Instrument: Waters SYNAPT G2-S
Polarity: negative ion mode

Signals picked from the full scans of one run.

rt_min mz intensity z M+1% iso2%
3.67 184.876 2.5e2 - - -
3.67 423.811 2.5e2 - - -
3.67 101.941 2.3e2 - - -
3.67 162.955 2.2e2 - - -
3.67 520.865 2.1e2 - - -
3.67 104.954 2.1e2 - - -
3.70 489.804 3.2e2 - - -
3.70 494.912 3.2e2 - - -
3.70 399.833 2.9e2 - - -
3.70 576.862 2.9e2 - - -
3.70 368.889 2.5e2 - - -
3.70 129.055 2.0e2 - - -
3.71 290.886 3.6e2 - - -
3.71 453.924 3.5e2 - - -
3.71 228.892 3.3e2 - - -
3.73 466.855 4.4e2 - - -
3.73 244.880 4.2e2 - - -
3.73 528.858 3.8e2 - - -
3.73 596.846 3.0e2 - - -
3.73 507.813 2.4e2 - - -
3.73 279.232 2.2e2 - - -
3.73 367.863 2.2e2 - - -
3.73 318.952 2.1e2 - - -
3.73 612.812 1.9e2 - - -
3.75 245.877 4.0e2 - - -
3.75 358.877 3.6e2 - - -
3.75 475.832 3.3e2 - - -
3.75 214.913 2.7e2 - - -
3.75 491.801 2.5e2 - - -
3.75 344.875 2.2e2 - - -
3.75 562.896 2.1e2 - - -
3.76 420.906 2.8e2 - - -
3.76 633.793 2.0e2 - - -
3.78 718.853 3.3e2 - - -
3.78 146.939 2.9e2 - - -
3.78 390.899 2.6e2 - - -
3.78 602.866 2.6e2 - - -
3.78 701.782 2.1e2 - - -
3.80 521.914 3.8e2 - - -
3.80 291.882 2.8e2 - - -
3.80 243.947 2.6e2 - - -
3.80 210.950 2.5e2 - - -
3.80 760.820 2.4e2 - - -
3.80 260.932 2.2e2 - - -
3.82 178.934 4.4e2 - - -
3.82 534.876 3.5e2 - - -
3.82 376.903 2.9e2 - - -
3.82 458.882 2.4e2 - - -
3.82 360.975 2.3e2 - - -
3.83 323.856 2.8e2 - - -
3.83 499.785 2.4e2 - - -
3.83 579.771 2.4e2 - - -
3.83 322.863 2.2e2 - - -
3.85 728.847 3.4e2 - - -
3.85 292.986 3.3e2 - - -
3.85 258.917 3.0e2 - - -
3.85 519.871 2.6e2 - - -
3.85 232.914 1.9e2 - - -
3.88 374.903 3.8e2 - - -
3.88 702.780 2.7e2 - - -
3.88 308.892 2.6e2 - - -
3.88 461.804 2.5e2 - - -
3.88 670.816 2.4e2 - - -
3.88 482.851 2.2e2 - - -
3.88 236.870 2.2e2 - - -
3.90 225.000 2.3e2 - - -
3.90 182.955 2.2e2 - - -
3.90 94.981 2.1e2 - - -
3.90 451.882 2.0e2 - - -
3.91 596.847 4.0e2 - - -
3.91 272.878 3.9e2 - - -
3.91 245.895 3.3e2 - - -
3.91 602.826 3.2e2 - - -
3.91 248.901 2.9e2 - - -
3.91 611.810 2.2e2 - - -
3.91 544.827 2.1e2 - - -
3.93 369.864 3.3e2 - - -
3.95 240.912 5.3e2 - - -
3.95 428.893 4.2e2 - - -
3.95 162.968 3.8e2 - - -
3.95 258.914 2.9e2 - - -
3.95 559.788 2.7e2 - - -
3.95 647.758 2.5e2 - - -
3.95 176.960 2.1e2 - - -
3.95 447.908 2.1e2 - - -
3.96 150.939 3.3e2 - - -
3.96 279.234 2.7e2 - - -
3.96 322.892 2.2e2 - - -
3.96 262.853 2.0e2 - - -
3.98 308.914 2.1e2 - - -
3.98 634.798 2.0e2 - - -
4.00 322.908 4.0e2 - - -
4.00 724.869 3.9e2 - - -
4.00 360.973 2.9e2 - - -
4.00 482.858 2.4e2 - - -
4.00 602.859 2.2e2 - - -
4.00 625.778 2.0e2 - - -
4.02 254.917 8.6e2 - - -
4.02 314.907 5.4e2 - - -
4.02 102.957 5.0e2 - - -
4.02 502.902 3.7e2 - - -
4.02 480.848 2.5e2 - - -
4.02 184.878 2.3e2 - - -
4.02 543.824 2.2e2 - - -
4.02 311.113 2.2e2 - - -
4.02 239.092 2.1e2 - - -
4.02 196.920 2.0e2 - - -
4.02 216.944 2.0e2 - - -
4.03 796.833 2.4e2 - - -
4.03 468.895 2.3e2 - - -
4.03 254.907 2.3e2 - - -
4.03 242.872 2.1e2 - - -
4.06 421.812 5.0e2 - - -
4.06 240.930 3.4e2 - - -
4.06 329.876 3.0e2 - - -
4.06 118.966 2.8e2 - - -
4.06 490.804 2.5e2 - - -
4.06 533.833 2.3e2 - - -
4.06 160.977 2.0e2 - - -
4.08 164.927 4.9e2 - - -
4.08 440.888 3.8e2 - - -
4.08 452.881 2.3e2 - - -
4.08 466.847 2.3e2 - - -
4.10 382.894 1.1e3 - - -
4.10 178.933 6.4e2 - - -
4.10 398.900 3.4e2 - - -
4.10 324.899 3.0e2 - - -
4.10 308.919 2.6e2 - - -
4.10 245.888 2.3e2 - - -
4.10 170.944 2.2e2 - - -
4.10 322.856 2.2e2 - - -
4.11 550.838 5.1e2 - - -
4.11 226.877 4.8e2 - - -
4.11 365.887 3.1e2 - - -
4.11 320.924 2.9e2 - - -
4.11 311.934 2.7e2 - - -
4.11 562.897 2.1e2 - - -
4.11 148.958 2.0e2 - - -
4.13 297.899 2.9e2 - - -
4.13 610.807 2.4e2 - - -
4.13 226.967 2.1e2 - - -
4.13 447.841 2.0e2 - - -
4.13 181.977 2.0e2 - - -
4.15 322.865 3.2e2 - - -
4.15 648.827 3.1e2 - - -
4.15 602.834 2.9e2 - - -
4.15 624.843 2.6e2 - - -
4.15 300.904 2.4e2 - - -
4.15 670.849 2.3e2 - - -
4.15 444.893 2.1e2 - - -
4.16 239.903 1.0e3 - - -
4.16 255.233 6.0e2 - - -
4.16 228.893 4.8e2 - - -
4.16 618.827 3.7e2 - - -
4.16 650.873 3.0e2 - - -
4.16 390.891 2.8e2 - - -
4.16 633.792 2.4e2 - - -
4.16 324.861 2.3e2 - - -
4.16 351.252 2.3e2 - - -
4.16 184.950 2.0e2 - - -
4.18 790.818 3.6e2 - - -
4.18 372.899 3.5e2 - - -
4.18 576.861 2.9e2 - - -
4.18 401.834 2.0e2 - - -
4.20 178.053 2.6e2 - - -
4.20 476.842 2.4e2 - - -
4.20 132.928 2.4e2 - - -
4.20 544.822 2.2e2 - - -
4.20 500.275 2.0e2 - - -
4.22 388.912 3.9e2 - - -
4.22 238.870 2.5e2 - - -
4.22 624.861 2.4e2 - - -
4.24 360.913 9.2e2 - - -
4.24 341.865 3.2e2 - - -
4.24 612.812 2.0e2 - - -
4.26 508.876 3.7e2 - - -
4.26 211.059 3.2e2 - - -
4.26 466.883 3.1e2 - - -
4.26 498.821 3.0e2 - - -
4.26 323.857 2.8e2 - - -
4.26 258.916 2.7e2 - - -
4.26 332.878 2.4e2 - - -
4.26 184.876 2.2e2 - - -
4.26 286.844 2.2e2 - - -
4.26 291.886 2.0e2 - - -
4.26 838.753 2.0e2 - - -
4.28 650.866 5.1e2 - - -
4.28 254.927 3.6e2 - - -
4.28 728.850 2.8e2 - - -
4.28 738.799 2.5e2 - - -
4.28 149.908 2.2e2 - - -
4.28 232.914 2.1e2 - - -
4.30 317.950 5.7e2 - - -
4.30 550.846 3.5e2 - - -
4.30 281.951 3.2e2 - - -
4.30 417.848 2.8e2 - - -
4.30 423.813 2.1e2 - - -
4.30 261.846 1.9e2 - - -
4.31 134.007 5.0e2 - - -
4.31 322.912 2.7e2 - - -
